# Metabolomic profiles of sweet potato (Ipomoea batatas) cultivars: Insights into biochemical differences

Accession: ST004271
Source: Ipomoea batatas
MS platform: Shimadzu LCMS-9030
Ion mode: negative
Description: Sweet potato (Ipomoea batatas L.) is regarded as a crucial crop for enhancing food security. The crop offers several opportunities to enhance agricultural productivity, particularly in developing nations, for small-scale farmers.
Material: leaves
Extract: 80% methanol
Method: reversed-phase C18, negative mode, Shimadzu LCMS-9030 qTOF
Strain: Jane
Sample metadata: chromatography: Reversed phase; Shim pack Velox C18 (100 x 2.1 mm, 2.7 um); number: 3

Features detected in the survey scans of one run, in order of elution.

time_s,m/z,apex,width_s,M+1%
256,671.1318,1.9e3,6,-
257,515.2443,2.8e3,3,28
257,473.2315,2.4e3,5,-
257,641.2284,2.4e3,6,-
257,576.1713,1.8e3,4,-
257,561.2734,1.5e3,2,-
257,507.2082,1.4e3,4,-
257,521.2082,1.2e3,3,-
257,545.2031,2.6e3,6,-
257,806.3354,1.1e3,5,61
257,597.1593,1.7e3,5,41
257,659.2724,1.6e3,11,-
257,701.2551,1.3e3,2,-
257,455.1661,3.8e3,8,-
257,547.3129,3.2e3,9,-
257,409.1182,1.9e3,4,-
257,571.2904,1.3e3,7,-
257,623.2321,1.6e3,7,-
257,470.1788,1.6e3,5,-
257,629.2278,1.0e3,6,-
258,713.3192,1.7e3,1,-
258,578.2144,1.1e3,2,-
258,597.2223,1.9e3,7,49
258,546.2073,1.0e3,5,-
258,571.2275,2.4e3,8,-
258,744.3551,1.9e3,5,-
258,950.8448,1.8e3,1,-
258,475.1533,1.6e3,6,-
258,601.2689,1.2e3,2,-
258,548.3165,1.1e3,7,-
258,622.2208,2.8e3,4,-
258,744.2633,1.3e3,5,-
258,679.2541,1.2e3,3,-
258,631.2433,1.2e3,7,-
258,507.2030,1.2e3,2,-
259,903.6675,1.9e3,4,-
259,699.2712,1.3e3,6,-
259,350.0536,1.1e3,4,-
259,536.3205,1.0e3,7,-
259,610.2024,2.0e3,5,-
259,935.4359,1.8e3,5,51
259,577.2285,1.8e3,2,-
259,515.2535,1.6e3,2,-
259,701.2756,1.6e3,5,-
259,446.2558,1.2e3,2,-
259,565.2099,3.3e3,6,44
259,537.2256,3.2e3,6,-
259,743.2589,2.8e3,5,-
259,648.2217,1.6e3,6,-
259,615.2493,1.1e3,6,-
259,512.1869,1.1e3,5,-
259,675.2673,1.8e3,9,-
260,439.1523,3.0e3,5,29
260,557.2013,2.3e3,5,-
260,733.2919,2.0e3,6,41
260,904.6707,1.3e3,5,-
260,525.2353,1.2e3,11,-
260,577.2309,1.5e3,4,-
260,567.2572,1.4e3,2,50
260,966.6633,3.0e3,6,-
260,511.1829,2.8e3,6,-
260,699.2658,1.1e3,6,-
260,490.2808,2.0e3,5,-
260,390.1929,1.8e3,5,-
260,669.2766,1.7e3,8,-
260,648.2842,1.3e3,3,-
261,505.2296,1.9e3,9,-
261,433.2081,1.7e3,7,-
261,603.2983,2.1e3,3,42
261,400.1824,1.7e3,5,-
261,967.6666,1.7e3,5,-
261,417.2134,1.7e3,6,-
261,773.3833,1.3e3,4,-
261,657.2217,1.3e3,5,-
261,710.3482,2.7e3,7,-
261,745.3658,1.9e3,9,45
261,649.3070,1.7e3,6,30
261,495.2005,1.4e3,6,-
262,495.2366,1.9e3,4,-
262,457.2049,1.5e3,5,-
262,717.2820,4.1e3,6,-
262,436.2245,2.3e3,4,-
262,707.3302,1.9e3,9,41
262,447.2231,1.8e3,6,-
262,773.3256,1.4e3,5,55
262,699.3276,1.4e3,6,-
262,641.2633,1.3e3,6,-
262,572.2510,1.2e3,4,-
262,583.2397,1.2e3,5,-
263,367.1531,2.5e3,7,-
263,515.2402,1.9e3,4,-
263,611.3285,1.4e3,5,-
263,623.2985,1.3e3,3,-
263,483.2008,3.6e3,5,29
263,456.2007,3.3e3,5,-
263,675.2786,2.1e3,6,-
263,683.2753,1.7e3,5,-
263,535.1833,1.2e3,4,-
263,395.1387,3.3e3,5,-
263,737.2840,1.8e3,6,-
